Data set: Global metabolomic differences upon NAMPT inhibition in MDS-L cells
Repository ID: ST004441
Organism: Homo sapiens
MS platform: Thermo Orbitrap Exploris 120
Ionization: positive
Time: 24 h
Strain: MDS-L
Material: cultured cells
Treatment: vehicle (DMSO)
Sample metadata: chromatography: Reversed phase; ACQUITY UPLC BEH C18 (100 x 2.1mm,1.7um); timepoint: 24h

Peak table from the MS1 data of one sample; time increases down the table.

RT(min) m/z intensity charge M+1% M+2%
0.08 318.792 3.7e4 - - -
0.08 282.883 3.2e4 - - -
0.08 251.929 3.0e4 - - -
0.08 117.028 2.9e4 - - -
0.08 79.520 2.6e4 - - -
0.08 173.959 2.5e4 - - -
0.08 161.970 1.9e5 - - -
0.08 110.519 9.9e4 - - -
0.08 107.518 7.6e4 - - -
0.08 72.937 5.8e4 - - -
0.08 112.021 5.5e4 - - -
0.08 196.994 4.7e4 - - -
0.08 249.939 3.6e4 - - -
0.08 117.538 3.1e4 - - -
0.08 196.997 2.8e4 - - -
0.08 170.961 2.8e4 - - -
0.08 87.506 9.7e4 - - -
0.08 160.964 7.3e4 - - -
0.08 111.530 6.3e4 - - -
0.08 125.536 5.6e4 - - -
0.08 249.593 3.5e4 - - -
0.08 136.076 2.6e4 - - -
0.09 140.962 1.8e5 - - -
0.09 98.016 1.2e5 - - -
0.09 91.009 6.2e4 - - -
0.09 92.504 6.1e4 - - -
0.09 272.902 2.7e4 - - -
0.09 115.964 3.9e5 - - -
0.09 78.999 1.0e5 - - -
0.09 150.996 3.7e4 - - -
0.09 303.921 3.7e4 - - -
0.09 226.975 3.6e4 - - -
0.09 252.937 3.2e4 - - -
0.09 126.988 3.1e4 - - -
0.09 172.153 2.9e4 - - -
0.09 107.522 2.7e4 - - -
0.09 142.050 2.5e4 - - -
0.10 119.528 1.9e5 - - -
0.10 112.520 8.5e4 - - -
0.10 163.984 5.5e4 - - -
0.10 151.075 2.6e4 - - -
0.10 140.070 2.4e4 - - -
0.10 156.991 2.0e5 - - -
0.10 153.993 3.2e4 - - -
0.10 173.080 2.7e4 - - -
0.10 228.232 2.5e4 - - -
0.10 129.903 2.4e4 - - -
0.11 67.996 3.0e4 - - -
0.11 179.064 2.7e4 - - -
0.11 221.994 3.7e4 - - -
0.12 288.196 2.7e4 - - -
0.12 155.107 2.6e4 - - -
0.12 186.131 2.5e4 - - -
0.12 89.011 4.1e4 - - -
0.12 593.158 3.1e4 - - -
0.12 112.520 9.3e4 - - -
0.12 152.071 3.9e4 - - -
0.12 351.437 2.5e4 - - -
0.13 115.964 3.3e5 - - -
0.13 140.069 3.0e4 - - -
0.13 69.495 2.6e4 - - -
0.13 141.995 3.3e4 - - -
0.13 154.086 2.8e4 - - -
0.14 161.970 1.5e5 - - -
0.14 165.983 1.2e5 - - -
0.14 198.978 2.4e4 - - -
0.14 133.975 7.9e4 - - -
0.14 70.493 3.2e4 - - -
0.14 113.035 3.1e4 - - -
0.15 102.536 5.4e4 - - -
0.15 85.065 2.9e4 - - -
0.15 143.070 2.8e4 - - -
0.15 143.959 1.4e5 - - -
0.15 112.039 2.9e4 - - -
0.15 578.925 2.7e4 - - -
0.16 181.996 4.1e4 - - -
0.16 91.054 3.8e4 - - -
0.16 74.531 2.4e4 - - -
0.16 95.044 2.5e4 - - -
0.17 78.999 1.0e5 - - -
0.17 96.553 2.7e4 - - -
0.17 156.102 2.5e4 - - -
0.18 173.081 2.9e4 - - -
0.19 181.996 3.8e4 - - -
0.19 114.066 2.7e4 - - -
0.19 187.959 2.6e4 - - -
0.20 191.001 3.0e4 - - -
0.20 176.953 2.5e4 - - -
0.20 101.012 1.2e5 - - -
0.20 90.028 2.5e4 - - -
0.20 91.025 2.4e4 - - -
0.21 115.050 2.9e4 - - -
0.21 91.508 2.8e4 - - -
0.21 173.080 2.6e4 - - -
0.21 78.999 1.0e5 - - -
0.21 256.264 2.4e4 - - -
0.22 87.506 3.2e4 - - -
0.22 96.045 3.2e4 - - -
0.22 97.534 3.0e4 - - -
0.22 238.431 2.9e4 - - -
0.22 157.086 2.7e4 - - -
0.22 153.959 2.5e4 - - -
0.22 102.011 2.5e4 - - -
0.22 115.964 3.0e5 - - -
0.22 112.520 7.5e4 - - -
0.22 162.076 2.7e4 - - -
0.23 98.016 3.0e4 - - -
0.23 157.086 2.7e4 - - -
0.24 175.955 4.2e4 - - -
0.24 149.023 2.9e4 - - -
0.25 466.817 2.6e4 - - -
0.25 173.081 2.5e4 - - -
0.26 101.060 4.8e4 - - -
0.26 141.055 2.5e4 - - -
0.26 166.086 2.5e4 - - -
0.26 197.992 2.5e4 - - -
0.27 138.055 2.9e4 - - -
0.27 96.553 2.5e4 - - -
0.29 112.021 4.7e4 - - -
0.30 112.520 7.0e4 - - -
0.30 266.884 1.1e5 - - -
0.30 273.891 6.0e4 - - -
0.30 252.886 3.2e4 - - -
0.30 265.886 3.1e4 - - -
0.30 169.977 3.1e4 - - -
0.30 107.518 2.9e4 - - -
0.30 283.370 2.6e4 - - -
0.31 113.029 2.8e4 - - -
0.31 190.988 2.6e4 - - -
0.31 303.884 1.6e5 - - -
0.31 272.894 2.5e4 - - -
0.32 177.975 2.8e4 - - -
0.33 85.065 2.5e4 - - -
0.33 456.168 2.5e4 - - -
0.33 259.402 4.1e4 - - -
0.33 231.916 2.7e4 - - -
0.34 68.994 1.4e5 - - -
0.34 254.949 8.5e4 - - -
0.34 291.378 3.9e4 - - -
0.34 175.942 3.0e4 - - -
0.34 148.958 2.9e4 - - -
0.34 74.531 2.6e4 - - -
0.34 172.996 2.5e4 - - -
0.35 119.029 3.9e4 - - -
0.35 93.034 3.1e4 - - -
0.35 173.081 2.5e4 - - -
0.35 189.008 2.5e4 - - -
0.35 155.993 2.9e4 - - -
0.35 258.886 3.4e4 - - -
0.36 130.159 2.6e5 - - -
0.36 236.939 1.8e5 - - -
0.36 208.944 4.9e4 - - -
0.36 261.891 3.0e4 - - -
0.36 112.520 7.4e4 - - -
0.37 88.023 1.3e5 - - -
0.37 118.029 2.5e4 - - -
0.37 292.376 1.3e5 - - -
0.38 186.993 7.8e4 - - -
0.38 86.060 2.7e4 - - -
0.38 226.954 5.8e4 - - -
0.38 113.023 2.8e4 - - -
0.39 149.956 2.0e5 - - -
0.39 204.967 1.3e5 - - -
0.39 135.945 3.5e4 - - -
0.39 246.370 2.5e4 - - -
0.39 101.060 5.3e4 - - -
0.40 227.983 4.1e4 - - -
0.40 172.995 2.5e4 - - -
0.40 101.012 1.0e5 - - -
0.40 278.897 2.7e4 - - -
0.41 155.993 2.6e4 - - -
0.42 187.960 4.6e4 - - -
0.42 284.911 3.6e4 - - -
0.42 172.097 2.5e4 - - -
0.42 175.977 3.0e4 - - -
0.42 201.008 2.4e4 - - -
0.42 148.958 2.4e4 - - -
0.43 112.520 6.6e4 - - -
0.43 255.376 8.1e4 - - -
0.43 254.378 3.1e4 - - -
0.44 120.028 5.2e4 - - -
0.44 117.935 3.6e4 - - -
0.44 264.381 3.3e4 - - -
0.44 97.534 2.6e4 - - -
0.45 217.034 4.4e4 - - -
0.45 127.075 2.8e4 - - -
0.46 187.957 3.0e4 - - -
0.46 173.081 2.6e4 - - -
0.46 100.033 2.6e4 - - -
0.46 91.025 2.7e4 - - -
0.46 331.885 2.6e4 - - -
0.46 172.996 2.6e4 - - -
0.47 129.055 6.8e4 - - -
0.48 91.508 2.5e4 - - -
0.48 119.029 4.1e4 - - -
0.49 112.021 3.8e4 - - -
0.49 77.500 2.5e4 - - -
0.50 74.531 2.8e4 - - -
0.51 112.520 6.7e4 - - -
0.51 508.828 4.7e4 - - -
